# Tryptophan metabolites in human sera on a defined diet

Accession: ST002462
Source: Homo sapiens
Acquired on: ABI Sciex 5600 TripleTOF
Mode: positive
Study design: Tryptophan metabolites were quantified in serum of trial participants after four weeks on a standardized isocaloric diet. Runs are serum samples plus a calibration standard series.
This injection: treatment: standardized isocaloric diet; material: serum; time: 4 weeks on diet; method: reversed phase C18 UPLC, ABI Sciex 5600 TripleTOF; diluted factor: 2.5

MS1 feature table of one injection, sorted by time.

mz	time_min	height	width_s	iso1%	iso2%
339.251	13.03	1.1e4	14	22	-
457.332	13.03	1.1e4	7	10	8
299.253	13.03	8.0e3	14	-	-
256.254	13.03	4.7e3	11	17	-
475.345	13.03	2.8e3	14	-	-
295.221	13.03	1.1e3	14	-	-
465.300	13.03	9.7e2	9	-	-
171.118	13.03	9.0e2	11	-	-
195.157	13.03	7.7e2	11	-	-
227.187	13.03	7.5e2	11	-	-
415.259	13.07	2.1e4	9	-	-
195.121	13.11	2.8e3	12	19	-
167.086	13.11	2.7e3	12	18	-
425.302	13.15	3.0e3	11	20	-
186.203	13.15	1.3e3	7	-	-
469.343	13.15	1.1e3	14	-	-
249.210	13.15	9.3e2	14	-	-
353.233	13.19	1.6e3	11	-	-
417.332	13.19	1.3e3	11	-	-
381.278	13.19	1.2e3	14	29	-
334.347	13.19	1.1e3	14	27	-
478.383	13.19	8.3e2	39	-	-
421.267	13.19	8.2e2	12	-	-
414.317	13.19	8.2e2	51	-	-
492.365	13.19	6.0e2	21	-	-
437.245	13.23	1.6e3	9	-	-
359.263	13.23	7.6e2	11	-	-
380.299	13.26	3.0e4	7	-	-
397.301	13.26	3.1e3	9	23	-
264.297	13.26	2.6e3	11	-	-
409.388	13.26	9.3e2	11	-	-
438.348	13.26	9.2e2	9	-	-
467.314	13.30	3.9e4	7	-	-
471.350	13.30	7.1e3	7	28	-
489.361	13.30	4.1e3	9	-	-
428.322	13.30	3.8e3	14	-	-
447.332	13.30	1.8e3	18	-	-
405.249	13.30	1.2e3	9	-	-
491.359	13.30	6.4e2	32	-	-
468.361	13.34	5.5e4	9	-	-
257.202	13.34	1.6e4	7	-	-
490.347	13.34	1.2e4	18	-	-
278.277	13.34	6.7e3	9	18	-
318.275	13.34	4.9e3	9	26	-
279.187	13.34	4.9e3	7	-	-
461.342	13.34	1.7e3	14	-	-
171.118	13.34	1.6e3	11	-	-
261.249	13.34	1.2e3	9	-	-
423.247	13.34	1.1e3	7	-	-
384.369	13.34	6.2e2	55	39	-
398.260	13.38	9.0e2	16	29	-
453.394	13.38	8.7e2	9	-	-
439.320	13.38	6.6e2	11	-	-
439.316	13.42	4.7e3	14	32	-
357.342	13.42	4.6e3	62	45	-
476.348	13.42	3.9e3	14	14	-
475.379	13.42	3.6e3	12	-	-
353.270	13.42	3.2e3	7	22	-
417.331	13.42	2.8e3	16	-	-
313.272	13.42	2.4e3	9	-	-
498.369	13.42	1.8e3	12	54	-
275.192	13.42	1.7e3	9	-	-
431.438	13.42	1.2e3	9	-	-
480.365	13.42	1.2e3	12	-	-
443.343	13.42	1.1e3	9	24	-
263.228	13.42	9.4e2	14	-	-
473.874	13.42	8.8e2	12	-	-
465.359	13.42	8.5e2	12	-	-
495.890	13.42	8.3e2	9	-	-
398.386	13.42	7.7e2	71	48	-
470.423	13.42	7.1e2	12	-	-
412.824	13.42	6.2e2	51	-	-
432.320	13.46	3.2e3	9	45	-
431.348	13.46	3.1e3	9	36	-
454.337	13.46	2.6e3	12	42	-
429.423	13.46	1.6e3	11	33	-
429.841	13.46	1.2e3	14	46	-
451.858	13.46	1.2e3	14	53	-
399.312	13.46	9.9e2	16	38	-
270.272	13.46	9.7e2	14	-	-
421.326	13.46	9.2e2	11	-	-
271.292	13.46	9.1e2	30	22	-
409.362	13.46	9.0e2	9	-	-
292.257	13.46	7.9e2	9	-	-
383.318	13.46	7.4e2	14	-	-
407.826	13.46	7.3e2	12	-	-
413.183	13.49	4.1e3	7	23	-
410.305	13.49	2.5e3	9	40	-
294.275	13.49	1.5e3	11	-	-
316.259	13.49	1.4e3	14	30	-
415.318	13.49	6.7e2	9	-	-
271.234	13.53	3.7e3	9	24	-
351.202	13.53	2.1e3	9	24	-
388.288	13.53	1.6e3	9	34	-
373.315	13.53	8.7e2	14	-	-
366.271	13.53	8.5e2	14	46	-
211.131	13.53	7.5e2	7	-	-
494.381	13.57	7.6e4	7	31	7
485.366	13.57	5.0e4	7	31	7
280.293	13.57	1.3e4	9	26	5
